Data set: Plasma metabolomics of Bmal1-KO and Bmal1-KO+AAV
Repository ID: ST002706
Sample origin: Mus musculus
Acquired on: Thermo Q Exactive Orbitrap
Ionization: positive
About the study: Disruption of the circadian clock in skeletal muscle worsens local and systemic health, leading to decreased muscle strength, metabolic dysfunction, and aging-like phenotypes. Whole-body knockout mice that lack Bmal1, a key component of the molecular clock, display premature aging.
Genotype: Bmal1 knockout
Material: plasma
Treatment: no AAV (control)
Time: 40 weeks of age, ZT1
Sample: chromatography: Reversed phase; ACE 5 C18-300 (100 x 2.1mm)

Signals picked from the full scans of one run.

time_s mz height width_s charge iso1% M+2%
5 199.987 2.3e6 2 1 5 -
5 158.961 7.9e6 4 1 2 -
6 118.086 2.0e6 36 - - -
14 159.969 1.8e6 29 - - -
38 83.536 1.1e6 3 - - -
38 128.019 4.3e7 3 1 12 15
38 79.018 1.7e7 3 1 0 2
38 125.986 1.4e7 3 1 3 1
38 105.003 6.4e6 3 1 13 14
38 88.023 5.3e6 4 1 1 3
38 70.013 4.4e6 3 - - -
38 143.996 3.9e6 4 1 3 -
38 86.993 3.9e6 3 1 1 17
38 102.970 2.9e6 3 1 2 -
38 146.029 2.2e6 4 1 12 2
38 132.998 2.0e6 3 - - -
38 110.009 2.7e7 3 1 11 14
38 90.526 2.0e7 3 - - -
38 82.537 7.7e6 3 1 1 -
38 151.035 7.6e6 3 1 12 14
38 81.521 2.1e6 3 - - -
38 156.014 1.8e6 3 1 12 -
38 91.028 1.4e6 3 - - -
38 84.960 5.1e6 3 - - -
38 99.531 5.0e6 4 - - -
39 140.068 1.7e6 2 1 6 -
40 156.042 1.4e6 3 1 7 7
40 152.947 1.1e6 1 - - -
40 288.920 2.2e6 2 1 5 4
40 272.943 1.8e6 2 1 15 13
40 220.934 1.7e6 2 1 3 -
40 204.956 1.5e6 2 1 15 16
41 362.925 9.3e6 2 1 6 2
41 430.912 8.4e6 2 1 7 2
41 446.886 7.2e6 2 1 7 10
41 294.938 5.0e6 2 1 4 2
41 498.900 4.0e6 2 1 9 3
41 514.874 3.3e6 2 1 8 10
41 462.860 3.0e6 2 1 8 16
41 566.887 2.9e6 2 1 11 -
41 582.861 2.5e6 2 1 10 9
41 702.861 2.3e6 2 1 11 5
41 718.835 2.2e6 2 1 14 10
41 634.874 2.1e6 2 1 11 5
41 650.848 2.1e6 2 1 11 10
41 786.823 1.7e6 2 1 14 11
41 770.849 1.5e6 2 1 14 5
41 530.847 1.3e6 2 1 9 19
41 854.810 1.3e6 2 1 16 10
41 838.836 1.2e6 2 1 16 -
41 598.834 1.2e6 2 1 10 21
41 734.809 1.1e6 2 1 15 15
41 666.822 1.0e6 2 1 14 16
42 226.951 6.8e7 2 1 3 1
42 242.925 4.4e7 2 1 3 7
42 90.977 2.8e7 3 1 1 -
42 158.964 2.3e7 3 - - -
42 122.924 1.4e7 3 1 1 15
42 258.898 1.3e7 2 1 4 14
42 106.951 8.3e6 3 1 1 8
42 378.899 7.9e6 2 1 7 9
42 174.937 7.7e6 2 1 2 7
42 310.912 5.0e6 2 1 5 7
42 394.873 3.2e6 2 1 7 16
42 190.911 3.0e6 2 - - -
42 274.872 2.2e6 2 1 4 23
42 326.885 2.0e6 2 1 6 16
42 420.883 2.2e6 1 1 5 33
42 436.857 2.2e6 1 1 5 42
42 488.871 1.4e6 1 - - -
42 504.845 1.2e6 1 - - -
42 352.896 2.9e6 1 1 4 32
42 368.870 2.6e6 1 1 4 41
42 300.883 1.3e6 1 - - -
42 284.909 1.2e6 1 - - -
42 384.844 1.2e6 1 - - -
42 216.922 2.2e7 2 1 2 31
42 232.896 2.0e7 2 1 2 39
42 264.842 2.5e6 2 1 3 45
42 426.829 1.6e6 1 - - -
42 410.855 1.5e6 1 - - -
42 342.868 1.3e6 1 - - -
42 428.826 1.2e6 1 - - -
43 248.870 8.8e6 2 1 2 46
43 358.841 1.5e6 2 - - -
43 416.800 1.3e6 2 - - -
43 418.797 1.3e6 2 - - -
43 148.935 1.2e6 2 - - -
43 360.838 1.1e6 1 - - -
43 274.881 1.0e6 1 - - -
43 206.893 5.4e6 2 - - -
43 208.890 3.2e6 2 - - -
43 290.854 1.5e6 2 - - -
43 350.810 1.2e6 2 - - -
43 348.813 1.1e6 2 - - -
43 292.851 1.0e6 2 - - -
43 80.948 1.3e7 3 - - -
43 222.867 7.7e6 2 1 1 71
43 282.823 2.0e6 2 - - -
43 280.826 1.8e6 2 - - -
43 408.768 1.4e6 2 - - -
43 424.742 1.2e6 2 - - -
43 226.861 1.1e6 2 - - -
43 366.784 1.0e6 2 - - -
43 406.771 9.9e5 2 - - -
43 238.841 5.2e6 2 1 2 78
43 82.945 4.6e6 3 - - -
43 254.814 2.6e6 1 - - -
43 256.810 1.9e6 1 - - -
43 296.799 1.2e6 2 - - -
43 242.836 1.1e6 2 - - -
44 112.896 4.3e7 2 - - -
44 114.893 2.6e7 2 - - -
44 96.922 1.7e7 3 - - -
44 98.919 6.4e6 2 - - -
44 216.014 5.7e6 1 1 6 7
44 200.040 3.3e6 1 1 6 -
44 116.891 3.1e6 2 - - -
44 231.988 1.7e6 1 - - -
44 207.050 1.4e6 1 - - -
44 298.796 1.4e6 2 - - -
44 219.082 1.5e6 1 - - -
44 235.056 1.4e6 1 - - -
44 197.100 1.1e6 1 - - -
44 272.794 3.9e6 1 - - -
44 138.906 3.2e6 2 - - -
44 170.854 3.1e6 2 - - -
44 288.768 3.0e6 2 - - -
44 270.797 3.0e6 1 - - -
44 256.820 2.5e6 1 - - -
44 172.851 2.3e6 2 - - -
44 140.903 2.3e6 2 - - -
44 286.770 2.2e6 1 - - -
44 274.791 2.0e6 1 - - -
44 290.765 1.8e6 1 - - -
44 404.684 1.7e6 1 - - -
44 304.742 1.5e6 2 - - -
44 330.752 1.5e6 1 - - -
44 388.710 1.4e6 1 - - -
44 406.682 1.4e6 1 - - -
44 228.812 1.3e6 3 - - -
44 258.817 1.2e6 1 - - -
44 390.707 1.2e6 1 - - -
44 420.659 1.0e6 1 - - -
44 448.666 1.0e6 1 - - -
44 464.640 1.0e6 1 - - -
44 332.749 1.0e6 1 - - -
45 156.076 2.6e7 1 1 6 -
45 116.071 1.7e7 1 1 5 -
45 147.112 1.3e7 1 1 6 -
45 126.102 3.4e6 1 1 7 -
45 183.110 3.3e6 1 - - -
45 199.084 3.0e6 1 - - -
45 72.081 2.5e6 1 - - -
45 254.824 1.9e6 1 - - -
45 230.809 1.3e6 3 - - -
45 110.071 1.3e6 1 - - -
45 161.128 1.9e8 1 1 7 -
45 175.118 7.8e6 2 1 6 -
45 194.032 5.6e6 1 1 6 6
45 212.838 3.2e6 2 - - -
45 169.985 2.9e6 2 - - -
45 214.836 2.8e6 3 - - -
45 196.865 2.5e6 2 - - -
45 198.862 2.4e6 2 - - -
45 154.880 2.2e6 3 - - -
45 243.073 2.1e6 1 - - -
45 129.138 1.9e6 1 1 6 -
45 156.877 1.5e6 2 - - -
45 162.125 1.3e6 1 - - -
45 216.833 1.0e6 3 - - -
45 191.138 1.0e6 2 - - -
45 205.117 1.4e7 2 1 8 -
45 318.969 2.8e6 1 1 5 64
45 185.959 2.5e6 2 - - -
45 276.984 1.8e6 2 - - -
45 261.010 8.1e6 2 - - -
45 178.058 5.5e6 2 1 7 -
45 263.007 2.6e6 2 - - -
45 207.013 1.1e6 2 - - -
45 191.040 1.8e6 2 - - -
46 126.022 1.0e7 2 - - -
46 148.003 4.5e6 2 - - -
46 208.048 1.0e6 2 - - -
46 192.074 4.8e6 2 1 8 -
46 189.159 1.8e6 2 1 13 -
46 134.044 1.2e6 2 - - -
46 203.052 6.4e8 3 1 7 1
46 219.026 1.4e8 4 1 7 7
46 383.115 7.4e7 3 1 14 3
46 147.076 4.1e7 2 1 6 1
46 130.050 1.6e7 2 1 5 -
46 185.032 1.4e7 2 1 5 9
46 90.055 1.4e7 2 1 3 -
46 151.047 4.0e6 2 1 6 -
46 270.118 3.7e6 1 1 9 -
46 152.031 3.6e6 2 1 8 -
46 227.100 2.8e6 2 1 9 -
46 205.067 2.4e6 3 1 9 -
46 169.058 3.8e7 2 1 6 1
